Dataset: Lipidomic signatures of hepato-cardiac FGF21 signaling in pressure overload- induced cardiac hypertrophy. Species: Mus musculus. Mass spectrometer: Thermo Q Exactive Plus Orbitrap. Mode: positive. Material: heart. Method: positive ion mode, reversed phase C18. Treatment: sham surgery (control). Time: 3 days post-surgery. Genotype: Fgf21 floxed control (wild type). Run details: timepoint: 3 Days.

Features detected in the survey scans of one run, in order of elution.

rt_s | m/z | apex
545 | 198.2607 | 3.0e5
545 | 200.6251 | 2.5e5
545 | 175.1227 | 1.6e5
546 | 868.6521 | 1.3e6
546 | 778.5765 | 9.7e5
546 | 202.7745 | 4.2e5
546 | 907.6894 | 4.2e5
546 | 200.4994 | 3.7e5
546 | 809.8365 | 3.5e5
546 | 865.6392 | 2.8e5
546 | 200.6231 | 1.8e5
546 | 161.1071 | 1.3e5
547 | 200.3719 | 5.6e5
547 | 198.2633 | 5.0e5
547 | 879.6354 | 4.5e5
547 | 200.5020 | 4.2e5
547 | 652.5205 | 3.3e5
547 | 791.8181 | 3.1e5
547 | 579.5339 | 2.6e5
547 | 733.5940 | 1.9e5
547 | 165.0696 | 1.1e5
548 | 815.6126 | 6.2e5
548 | 808.6205 | 3.2e5
548 | 824.6126 | 2.8e5
549 | 788.5601 | 4.5e5
550 | 651.5123 | 6.2e5
550 | 815.5371 | 6.0e5
550 | 203.5314 | 1.8e5
550 | 203.5337 | 1.7e5
551 | 846.6339 | 4.2e5
551 | 228.2319 | 1.9e5
551 | 799.6023 | 1.7e5
551 | 205.9898 | 1.0e5
552 | 790.5602 | 1.1e6
552 | 702.5437 | 9.0e5
552 | 809.6542 | 5.7e5
552 | 833.5865 | 3.8e5
552 | 764.5226 | 2.1e5
552 | 205.8626 | 1.9e5
552 | 652.5511 | 1.6e5
552 | 205.8600 | 1.3e5
553 | 776.5599 | 1.2e6
553 | 749.7320 | 2.9e5
553 | 209.2783 | 8.3e4
554 | 692.5225 | 1.5e6
554 | 738.5441 | 5.8e5
554 | 748.7273 | 3.7e5
554 | 832.5636 | 3.1e5
554 | 1485.0685 | 1.4e5
554 | 849.5567 | 1.0e5
554 | 814.5183 | 9.7e4
556 | 605.5500 | 1.5e6
556 | 860.6161 | 1.7e5
556 | 743.5784 | 1.5e5
557 | 708.5559 | 2.9e5
557 | 795.5940 | 2.5e5
557 | 769.5935 | 1.0e5
557 | 614.4841 | 7.7e4
558 | 862.6304 | 1.8e6
558 | 858.5965 | 1.5e6
558 | 832.5829 | 7.8e5
558 | 821.5882 | 2.9e5
558 | 862.6108 | 2.6e5
558 | 833.5660 | 1.8e5
558 | 854.6374 | 1.4e5
558 | 772.5253 | 1.2e5
558 | 894.6466 | 1.0e5
558 | 320.2062 | 8.6e4
558 | 404.2638 | 7.5e4
559 | 658.5406 | 5.7e5
559 | 753.5521 | 8.1e4
559 | 376.2324 | 7.3e4
560 | 564.5348 | 5.6e5
560 | 895.6746 | 5.0e5
560 | 546.5243 | 3.4e5
560 | 874.5703 | 1.7e5
560 | 892.6535 | 1.5e5
560 | 586.5227 | 9.9e4
560 | 516.3317 | 9.0e4
560 | 298.1855 | 7.0e4
561 | 167.1541 | 1.4e6
561 | 171.1853 | 9.1e5
561 | 746.6259 | 3.2e5
561 | 856.5807 | 2.9e5
561 | 195.1225 | 1.7e5
561 | 746.5697 | 1.5e5
561 | 360.2374 | 9.4e4
561 | 773.5883 | 9.0e4
561 | 269.2106 | 7.2e4
561 | 418.2795 | 7.0e4
563 | 764.5594 | 5.3e5
563 | 728.5609 | 2.1e5
563 | 870.5970 | 1.4e5
563 | 176.1278 | 8.5e4
563 | 472.3398 | 7.8e4
563 | 733.6224 | 1.4e6
563 | 608.5249 | 1.8e5
563 | 782.6077 | 1.4e5
563 | 355.2835 | 8.0e4
564 | 756.5914 | 4.0e5
